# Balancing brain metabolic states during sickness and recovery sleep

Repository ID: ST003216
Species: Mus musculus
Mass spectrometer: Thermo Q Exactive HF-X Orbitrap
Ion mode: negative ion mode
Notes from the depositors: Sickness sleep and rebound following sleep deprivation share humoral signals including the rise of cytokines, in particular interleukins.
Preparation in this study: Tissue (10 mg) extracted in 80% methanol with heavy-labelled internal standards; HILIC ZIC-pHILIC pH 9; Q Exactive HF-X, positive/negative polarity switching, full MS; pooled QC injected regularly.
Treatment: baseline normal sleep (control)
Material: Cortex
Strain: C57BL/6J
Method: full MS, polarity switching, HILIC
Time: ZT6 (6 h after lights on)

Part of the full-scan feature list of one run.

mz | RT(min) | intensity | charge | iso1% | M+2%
107.036 | 6.60 | 3.4e5 | - | - | -
91.022 | 6.61 | 4.7e6 | - | - | -
87.009 | 6.61 | 9.4e5 | - | - | -
115.040 | 6.61 | 8.9e5 | - | - | -
93.001 | 6.61 | 6.6e5 | - | - | -
226.012 | 6.61 | 3.8e5 | - | - | -
123.022 | 6.63 | 6.2e5 | - | - | -
258.075 | 6.63 | 4.9e5 | - | - | -
173.057 | 6.63 | 3.8e5 | - | - | -
121.029 | 6.65 | 4.5e6 | - | - | -
129.092 | 6.65 | 2.5e6 | - | - | -
208.986 | 6.65 | 2.2e6 | - | - | -
372.971 | 6.65 | 9.0e5 | 1 | 11 | -
76.970 | 6.65 | 8.7e5 | - | - | -
222.098 | 6.65 | 4.2e5 | - | - | -
147.030 | 6.69 | 1.5e6 | - | - | -
174.957 | 6.69 | 1.2e6 | - | - | -
173.009 | 6.71 | 1.3e6 | - | - | -
138.020 | 6.73 | 3.3e6 | - | - | -
129.092 | 6.73 | 2.2e6 | - | - | -
115.076 | 6.75 | 4.7e6 | - | - | -
121.029 | 6.75 | 4.4e6 | - | - | -
143.108 | 6.77 | 2.8e6 | - | - | -
73.029 | 6.77 | 1.9e6 | - | - | -
91.022 | 6.78 | 4.3e6 | - | - | -
165.019 | 6.78 | 3.0e6 | - | - | -
147.030 | 6.78 | 1.9e6 | - | - | -
187.097 | 6.78 | 7.5e5 | 1 | 11 | -
196.065 | 6.80 | 2.3e6 | - | - | -
93.001 | 6.80 | 5.7e5 | - | - | -
107.036 | 6.84 | 1.7e6 | - | - | -
203.083 | 6.84 | 1.6e6 | 1 | 12 | 11
121.052 | 6.84 | 8.4e5 | - | - | -
106.041 | 6.84 | 7.3e5 | - | - | -
132.057 | 6.84 | 6.7e5 | - | - | -
148.051 | 6.84 | 4.3e5 | - | - | -
136.051 | 6.84 | 3.2e5 | - | - | -
129.092 | 6.86 | 2.2e6 | - | - | -
242.078 | 6.86 | 1.0e6 | 1 | 10 | -
94.990 | 6.86 | 4.7e5 | - | - | -
239.004 | 6.88 | 8.4e5 | - | - | -
117.019 | 6.88 | 7.6e5 | - | - | -
278.055 | 6.88 | 7.2e5 | 1 | 18 | 34
316.981 | 6.88 | 4.8e5 | - | - | -
334.991 | 6.88 | 3.1e5 | - | - | -
96.977 | 6.90 | 8.0e5 | - | - | -
92.928 | 6.92 | 1.0e6 | - | - | -
212.023 | 6.92 | 3.5e5 | - | - | -
256.059 | 6.93 | 1.6e6 | 1 | 9 | 33
87.009 | 6.93 | 1.2e6 | - | - | -
142.998 | 6.93 | 9.7e5 | - | - | -
94.925 | 6.93 | 8.0e5 | - | - | -
189.040 | 6.93 | 5.7e5 | - | - | -
123.022 | 6.93 | 5.6e5 | - | - | -
173.009 | 6.95 | 3.3e6 | 1 | 7 | -
243.062 | 6.95 | 2.4e6 | 1 | 10 | 2
174.957 | 6.95 | 1.8e6 | - | - | -
181.029 | 6.95 | 1.7e6 | 1 | 4 | 4
130.957 | 6.95 | 8.2e5 | - | - | -
232.925 | 6.95 | 6.4e5 | - | - | -
153.030 | 6.95 | 3.2e5 | - | - | -
293.997 | 6.95 | 3.1e5 | - | - | -
196.065 | 6.97 | 2.8e6 | - | - | -
330.919 | 6.97 | 1.2e6 | 1 | 27 | 50
286.912 | 6.97 | 9.9e5 | - | - | -
258.921 | 6.97 | 9.6e5 | - | - | -
325.881 | 6.97 | 6.2e5 | - | - | -
198.954 | 6.97 | 4.9e5 | - | - | -
276.931 | 6.97 | 4.7e5 | - | - | -
188.093 | 6.97 | 4.6e5 | - | - | -
323.883 | 6.97 | 4.1e5 | - | - | -
288.909 | 6.97 | 3.7e5 | - | - | -
252.941 | 6.97 | 3.5e5 | - | - | -
211.039 | 6.97 | 3.2e5 | - | - | -
210.932 | 6.99 | 2.5e6 | - | - | -
312.908 | 6.99 | 1.1e6 | 1 | 29 | 49
132.868 | 6.99 | 5.1e5 | - | - | -
258.075 | 6.99 | 3.5e5 | - | - | -
147.030 | 7.01 | 2.3e6 | - | - | -
248.054 | 7.01 | 2.0e6 | - | - | -
130.957 | 7.01 | 1.3e6 | - | - | -
209.934 | 7.01 | 6.3e5 | - | - | -
178.054 | 7.01 | 6.1e5 | - | - | -
70.946 | 7.01 | 5.8e5 | - | - | -
72.943 | 7.01 | 5.7e5 | - | - | -
189.004 | 7.01 | 5.6e5 | - | - | -
132.954 | 7.01 | 4.5e5 | - | - | -
217.030 | 7.01 | 4.2e5 | - | - | -
329.922 | 7.01 | 3.1e5 | - | - | -
208.986 | 7.03 | 4.3e6 | - | - | -
138.020 | 7.03 | 3.1e6 | - | - | -
215.033 | 7.03 | 1.4e6 | - | - | -
210.983 | 7.03 | 1.4e6 | 1 | 8 | -
294.993 | 7.03 | 1.1e6 | - | - | -
111.009 | 7.03 | 1.0e6 | - | - | -
226.012 | 7.03 | 1.0e6 | 1 | 8 | 29
95.980 | 7.03 | 9.4e5 | - | - | -
134.895 | 7.03 | 8.1e5 | - | - | -
269.054 | 7.03 | 5.3e5 | - | - | -
156.946 | 7.03 | 4.4e5 | - | - | -
132.030 | 7.03 | 4.3e5 | - | - | -
139.016 | 7.03 | 3.7e5 | - | - | -
107.036 | 7.05 | 2.4e6 | - | - | -
317.099 | 7.05 | 1.8e6 | 1 | 15 | -
84.009 | 7.05 | 1.3e6 | - | - | -
142.998 | 7.05 | 1.0e6 | 1 | 5 | -
106.041 | 7.05 | 1.0e6 | - | - | -
252.066 | 7.05 | 9.9e5 | - | - | -
132.057 | 7.05 | 8.2e5 | - | - | -
112.985 | 7.05 | 6.8e5 | - | - | -
109.041 | 7.05 | 5.8e5 | - | - | -
163.062 | 7.05 | 4.0e5 | - | - | -
108.021 | 7.05 | 3.2e5 | - | - | -
145.014 | 7.07 | 8.7e5 | - | - | -
197.808 | 7.07 | 6.6e5 | - | - | -
195.811 | 7.07 | 5.9e5 | - | - | -
123.022 | 7.07 | 4.5e5 | - | - | -
122.085 | 7.08 | 4.3e6 | - | - | -
91.022 | 7.10 | 4.4e6 | - | - | -
101.061 | 7.10 | 4.4e6 | - | - | -
116.072 | 7.10 | 3.9e6 | 1 | 5 | -
129.092 | 7.10 | 2.5e6 | - | - | -
192.088 | 7.10 | 6.1e5 | 1 | 9 | -
73.029 | 7.12 | 1.9e6 | - | - | -
93.001 | 7.12 | 7.0e5 | - | - | -
138.020 | 7.14 | 3.6e6 | - | - | -
172.958 | 7.18 | 1.4e6 | - | - | -
123.902 | 7.18 | 3.8e5 | - | - | -
151.061 | 7.22 | 1.5e6 | 1 | 6 | -
111.020 | 7.22 | 6.6e5 | - | - | -
333.096 | 7.22 | 2.9e5 | - | - | -
143.108 | 7.24 | 3.1e6 | - | - | -
147.030 | 7.24 | 2.4e6 | - | - | -
168.050 | 7.24 | 5.8e5 | - | - | -
135.030 | 7.25 | 3.8e6 | - | - | -
172.958 | 7.25 | 1.6e6 | - | - | -
287.052 | 7.25 | 1.0e6 | - | - | -
152.996 | 7.25 | 7.2e5 | - | - | -
377.142 | 7.25 | 3.2e5 | - | - | -
91.022 | 7.27 | 4.1e6 | - | - | -
336.898 | 7.27 | 4.9e5 | - | - | -
138.020 | 7.29 | 3.6e6 | - | - | -
76.970 | 7.29 | 9.2e5 | - | - | -
165.040 | 7.29 | 8.0e5 | - | - | -
156.946 | 7.29 | 5.1e5 | - | - | -
174.957 | 7.31 | 2.0e6 | - | - | -
209.030 | 7.31 | 9.2e5 | - | - | -
106.041 | 7.31 | 6.0e5 | - | - | -
185.012 | 7.31 | 4.3e5 | - | - | -
316.981 | 7.31 | 3.8e5 | - | - | -
93.035 | 7.33 | 3.8e6 | - | - | -
143.108 | 7.33 | 3.2e6 | - | - | -
147.030 | 7.33 | 2.9e6 | - | - | -
129.092 | 7.33 | 2.5e6 | - | - | -
95.980 | 7.33 | 1.0e6 | - | - | -
239.004 | 7.33 | 3.4e5 | - | - | -
120.070 | 7.37 | 3.5e6 | - | - | -
114.056 | 7.37 | 3.1e6 | 1 | 5 | -
211.001 | 7.37 | 1.2e6 | - | - | -
139.984 | 7.37 | 9.5e5 | - | - | -
93.001 | 7.37 | 6.7e5 | - | - | -
209.030 | 7.39 | 9.5e5 | - | - | -
165.019 | 7.41 | 2.8e6 | 1 | 9 | -
123.045 | 7.41 | 5.3e5 | - | - | -
121.029 | 7.42 | 4.5e6 | - | - | -
143.108 | 7.42 | 3.2e6 | - | - | -
147.030 | 7.42 | 3.1e6 | - | - | -
211.001 | 7.42 | 2.9e6 | 1 | 5 | -
73.029 | 7.42 | 1.9e6 | - | - | -
89.024 | 7.42 | 1.4e6 | - | - | -
78.959 | 7.42 | 5.4e5 | - | - | -
165.040 | 7.44 | 2.1e6 | - | - | -
156.946 | 7.44 | 6.3e5 | - | - | -
240.040 | 7.44 | 3.0e5 | - | - | -
172.958 | 7.46 | 1.5e6 | - | - | -
94.990 | 7.46 | 7.9e5 | - | - | -
96.977 | 7.48 | 7.3e5 | - | - | -
147.030 | 7.50 | 3.5e6 | - | - | -
116.928 | 7.50 | 4.4e5 | - | - | -
154.947 | 7.50 | 3.1e5 | - | - | -
73.029 | 7.52 | 2.0e6 | - | - | -
194.906 | 7.52 | 2.9e5 | - | - | -
138.020 | 7.56 | 3.8e6 | - | - | -
197.022 | 7.56 | 3.1e6 | 1 | 6 | -
174.957 | 7.56 | 2.3e6 | - | - | -
156.946 | 7.56 | 6.9e5 | - | - | -
167.021 | 7.57 | 2.3e6 | 1 | 5 | -
101.061 | 7.59 | 4.4e6 | - | - | -
282.084 | 7.59 | 3.0e6 | 1 | 11 | -
166.994 | 7.59 | 1.5e6 | 1 | 4 | -
185.012 | 7.59 | 1.4e6 | 1 | 4 | 5
226.996 | 7.63 | 1.2e6 | - | - | -
182.073 | 7.63 | 1.2e6 | - | - | -
85.029 | 7.63 | 9.9e5 | - | - | -
107.036 | 7.63 | 4.5e5 | - | - | -
228.993 | 7.63 | 3.8e5 | - | - | -
84.009 | 7.65 | 1.4e6 | - | - | -
361.007 | 7.65 | 5.5e5 | 1 | 7 | -
179.056 | 7.65 | 4.5e5 | - | - | -
91.022 | 7.67 | 4.7e6 | - | - | -
157.123 | 7.67 | 4.2e6 | - | - | -
93.034 | 7.67 | 4.0e6 | - | - | -
87.045 | 7.67 | 3.4e6 | - | - | -
101.024 | 7.67 | 1.4e6 | 1 | 5 | -
89.024 | 7.67 | 1.2e6 | - | - | -
173.009 | 7.67 | 1.0e6 | - | - | -
156.946 | 7.67 | 7.7e5 | - | - | -
96.977 | 7.67 | 6.4e5 | - | - | -
78.959 | 7.67 | 5.6e5 | - | - | -
147.030 | 7.69 | 4.5e6 | - | - | -
101.061 | 7.69 | 4.4e6 | - | - | -
121.029 | 7.69 | 4.2e6 | - | - | -
222.098 | 7.69 | 2.3e6 | 1 | 8 | -
111.009 | 7.69 | 1.4e6 | - | - | -
160.098 | 7.69 | 3.5e5 | - | - | -
166.994 | 7.71 | 1.8e6 | - | - | -
341.172 | 7.71 | 6.1e5 | 1 | 19 | -
343.178 | 7.71 | 5.2e5 | 1 | 14 | -
135.045 | 7.71 | 3.3e5 | - | - | -
76.970 | 7.73 | 8.4e5 | - | - | -
351.199 | 7.73 | 8.3e5 | 1 | 7 | -
159.077 | 7.74 | 1.5e6 | 1 | 5 | -
391.154 | 7.74 | 7.5e5 | 1 | 19 | 30
189.090 | 7.74 | 7.0e5 | - | - | -
393.161 | 7.74 | 5.9e5 | 1 | 15 | 29
191.067 | 7.74 | 3.8e5 | - | - | -
437.070 | 7.74 | 2.9e5 | - | - | -
87.009 | 7.76 | 3.0e6 | - | - | -
174.957 | 7.76 | 2.8e6 | - | - | -
165.040 | 7.76 | 1.2e6 | - | - | -
401.181 | 7.76 | 1.0e6 | 1 | 8 | 19
142.998 | 7.76 | 9.5e5 | - | - | -
364.059 | 7.76 | 3.1e5 | - | - | -
254.015 | 7.78 | 5.2e5 | - | - | -
335.098 | 7.80 | 3.1e5 | - | - | -
138.020 | 7.86 | 3.8e6 | - | - | -
143.108 | 7.88 | 3.2e6 | - | - | -
129.092 | 7.88 | 2.6e6 | - | - | -
194.906 | 7.88 | 2.9e5 | - | - | -
195.051 | 7.89 | 1.7e6 | 1 | 6 | -
156.946 | 7.89 | 9.6e5 | - | - | -
94.990 | 7.89 | 5.7e5 | - | - | -
217.003 | 7.89 | 3.0e5 | - | - | -
157.037 | 7.91 | 8.7e5 | - | - | -
107.036 | 7.93 | 4.8e5 | - | - | -
181.072 | 7.95 | 3.6e6 | 1 | 8 | -
174.957 | 7.95 | 3.2e6 | - | - | -
173.093 | 7.95 | 7.6e5 | 1 | 9 | -
234.923 | 7.95 | 6.4e5 | - | - | -
363.023 | 7.97 | 4.3e5 | - | - | -
111.009 | 8.01 | 1.7e6 | 1 | 7 | -
102.056 | 8.01 | 6.5e5 | - | - | -
192.023 | 8.01 | 6.5e5 | - | - | -
115.040 | 8.03 | 8.8e5 | - | - | -
121.029 | 8.05 | 4.1e6 | - | - | -
174.041 | 8.05 | 8.6e5 | - | - | -
89.024 | 8.06 | 1.3e6 | - | - | -
85.029 | 8.08 | 1.0e6 | - | - | -
519.187 | 8.08 | 3.1e5 | - | - | -
91.022 | 8.10 | 4.7e6 | - | - | -
617.205 | 8.10 | 3.7e5 | 1 | 24 | -
170.046 | 8.10 | 3.7e5 | - | - | -
290.088 | 8.12 | 9.9e5 | 1 | 12 | -
95.980 | 8.12 | 8.7e5 | - | - | -
500.126 | 8.12 | 5.8e5 | 1 | 23 | -
320.092 | 8.12 | 3.4e5 | - | - | -
121.029 | 8.14 | 4.1e6 | - | - | -
138.020 | 8.14 | 3.8e6 | - | - | -
174.017 | 8.14 | 3.0e6 | - | - | -
165.040 | 8.14 | 2.9e6 | 1 | 6 | -
383.047 | 8.14 | 9.8e5 | - | - | -
129.092 | 8.16 | 2.6e6 | - | - | -
401.057 | 8.16 | 7.7e5 | 1 | 14 | -
105.936 | 8.16 | 3.3e5 | - | - | -
93.034 | 8.18 | 4.0e6 | - | - | -
209.030 | 8.18 | 2.1e6 | 1 | 7 | -
171.139 | 8.18 | 1.5e6 | - | - | -
190.036 | 8.18 | 6.7e5 | - | - | -
333.050 | 8.18 | 4.8e5 | - | - | -
102.020 | 8.18 | 2.8e5 | - | - | -
157.123 | 8.20 | 4.3e6 | - | - | -
111.009 | 8.20 | 2.1e6 | - | - | -
99.009 | 8.20 | 7.1e5 | - | - | -
83.014 | 8.20 | 3.7e5 | - | - | -
96.970 | 8.22 | 1.7e6 | - | - | -
115.004 | 8.22 | 9.4e5 | - | - | -
128.035 | 8.23 | 3.9e6 | - | - | -
94.990 | 8.23 | 4.9e5 | - | - | -
121.029 | 8.25 | 4.1e6 | - | - | -
138.020 | 8.25 | 3.7e6 | - | - | -
174.957 | 8.25 | 3.5e6 | - | - | -
165.040 | 8.25 | 1.7e6 | - | - | -
112.988 | 8.25 | 6.5e5 | - | - | -
78.959 | 8.25 | 5.5e5 | - | - | -
148.033 | 8.25 | 3.6e5 | - | - | -
383.114 | 8.25 | 3.1e5 | - | - | -
356.976 | 8.27 | 6.0e5 | - | - | -
175.018 | 8.27 | 4.9e5 | - | - | -
367.052 | 8.29 | 4.3e6 | - | - | -
124.007 | 8.29 | 5.7e5 | - | - | -
386.066 | 8.29 | 5.2e5 | - | - | -
362.103 | 8.29 | 3.9e5 | 1 | 17 | -
350.931 | 8.31 | 9.2e5 | - | - | -
386.113 | 8.31 | 6.3e5 | - | - | -
365.036 | 8.31 | 6.2e5 | - | - | -
372.031 | 8.31 | 4.3e5 | - | - | -
389.013 | 8.31 | 2.8e5 | - | - | -
106.041 | 8.33 | 4.1e6 | - | - | -
177.029 | 8.33 | 2.7e6 | - | - | -
96.970 | 8.33 | 2.3e6 | - | - | -
171.067 | 8.33 | 2.2e6 | - | - | -
157.052 | 8.33 | 2.1e6 | - | - | -
109.041 | 8.33 | 2.0e6 | - | - | -
159.067 | 8.33 | 1.8e6 | - | - | -
108.020 | 8.33 | 1.2e6 | - | - | -
173.083 | 8.33 | 1.1e6 | - | - | -
163.062 | 8.33 | 1.1e6 | - | - | -
172.901 | 8.33 | 8.4e5 | - | - | -
91.030 | 8.33 | 7.4e5 | - | - | -
174.899 | 8.33 | 7.0e5 | - | - | -
187.062 | 8.33 | 6.2e5 | - | - | -
123.056 | 8.33 | 5.5e5 | - | - | -
185.082 | 8.33 | 4.8e5 | - | - | -
173.046 | 8.33 | 4.6e5 | - | - | -
161.046 | 8.33 | 4.5e5 | - | - | -
137.035 | 8.33 | 3.6e5 | - | - | -
184.062 | 8.33 | 3.3e5 | - | - | -
121.041 | 8.33 | 3.0e5 | - | - | -
373.039 | 8.35 | 2.0e6 | 1 | 22 | 39
175.008 | 8.35 | 1.0e6 | - | - | -
348.933 | 8.35 | 8.7e5 | - | - | -
157.123 | 8.37 | 4.5e6 | - | - | -
101.061 | 8.37 | 4.2e6 | - | - | -
253.002 | 8.37 | 1.1e6 | 1 | 11 | -
350.049 | 8.37 | 1.1e6 | - | - | -
322.021 | 8.37 | 7.7e5 | - | - | -
80.975 | 8.37 | 6.3e5 | - | - | -
278.998 | 8.37 | 5.8e5 | - | - | -
234.991 | 8.37 | 4.1e5 | - | - | -
423.095 | 8.37 | 3.2e5 | - | - | -
115.004 | 8.38 | 4.7e6 | 1 | 4 | -
93.034 | 8.38 | 4.7e6 | - | - | -
385.062 | 8.38 | 4.0e6 | - | - | -
118.051 | 8.38 | 3.8e6 | 1 | 5 | -
129.092 | 8.38 | 2.7e6 | - | - | -
358.046 | 8.38 | 2.3e6 | 1 | 17 | 42
335.095 | 8.38 | 1.6e6 | 1 | 9 | 7
156.946 | 8.38 | 1.4e6 | - | - | -
393.048 | 8.38 | 6.6e5 | 1 | 13 | -
113.024 | 8.38 | 6.0e5 | - | - | -
368.055 | 8.38 | 5.9e5 | 1 | 28 | -
257.007 | 8.38 | 4.9e5 | - | - | -
437.020 | 8.38 | 4.3e5 | - | - | -
321.013 | 8.38 | 4.3e5 | - | - | -
299.032 | 8.38 | 3.0e5 | - | - | -
174.352 | 8.38 | 2.8e5 | - | - | -
271.004 | 8.40 | 2.1e6 | - | - | -
123.061 | 8.40 | 1.5e6 | - | - | -
83.025 | 8.40 | 3.1e5 | - | - | -
138.020 | 8.42 | 4.1e6 | - | - | -
175.006 | 8.42 | 2.2e6 | 1 | 7 | -
175.019 | 8.42 | 1.1e6 | 1 | 13 | -
199.038 | 8.42 | 3.7e5 | - | - | -
128.035 | 8.44 | 3.8e6 | - | - | -
299.054 | 8.44 | 2.0e6 | 1 | 11 | -
175.044 | 8.44 | 1.4e6 | - | - | -
157.123 | 8.46 | 4.7e6 | - | - | -
147.030 | 8.46 | 4.1e6 | - | - | -
171.139 | 8.46 | 1.7e6 | - | - | -
89.024 | 8.46 | 1.4e6 | - | - | -
124.004 | 8.46 | 1.2e6 | - | - | -
87.045 | 8.48 | 3.7e6 | - | - | -
143.108 | 8.48 | 3.6e6 | - | - | -
123.996 | 8.48 | 3.5e6 | - | - | -
124.018 | 8.48 | 2.6e6 | - | - | -
171.006 | 8.48 | 2.4e6 | - | - | -
73.029 | 8.48 | 2.2e6 | - | - | -
749.082 | 8.48 | 9.9e5 | - | - | -
149.023 | 8.48 | 7.0e5 | - | - | -
124.004 | 8.50 | 3.6e6 | - | - | -
78.959 | 8.50 | 1.0e6 | - | - | -
80.965 | 8.50 | 3.7e5 | - | - | -
123.998 | 8.51 | 1.5e6 | - | - | -
101.061 | 8.53 | 4.7e6 | - | - | -
96.970 | 8.53 | 1.5e6 | - | - | -
624.066 | 8.53 | 1.4e6 | 1 | 11 | 21
874.097 | 8.53 | 8.7e5 | 1 | 34 | -
250.021 | 8.53 | 5.5e5 | - | - | -
94.990 | 8.53 | 3.6e5 | - | - | -
499.051 | 8.55 | 3.6e6 | 1 | 9 | 19
125.004 | 8.55 | 2.9e6 | - | - | -
129.092 | 8.55 | 2.6e6 | - | - | -
111.947 | 8.55 | 2.3e6 | - | - | -
81.953 | 8.55 | 6.1e5 | - | - | -
127.076 | 8.55 | 3.2e5 | - | - | -
78.959 | 8.57 | 2.1e6 | 1 | 6 | 22
106.981 | 8.57 | 7.7e5 | - | - | -
124.410 | 8.57 | 5.3e5 | - | - | -
123.606 | 8.57 | 4.8e5 | - | - | -
631.140 | 8.57 | 4.8e5 | - | - | -
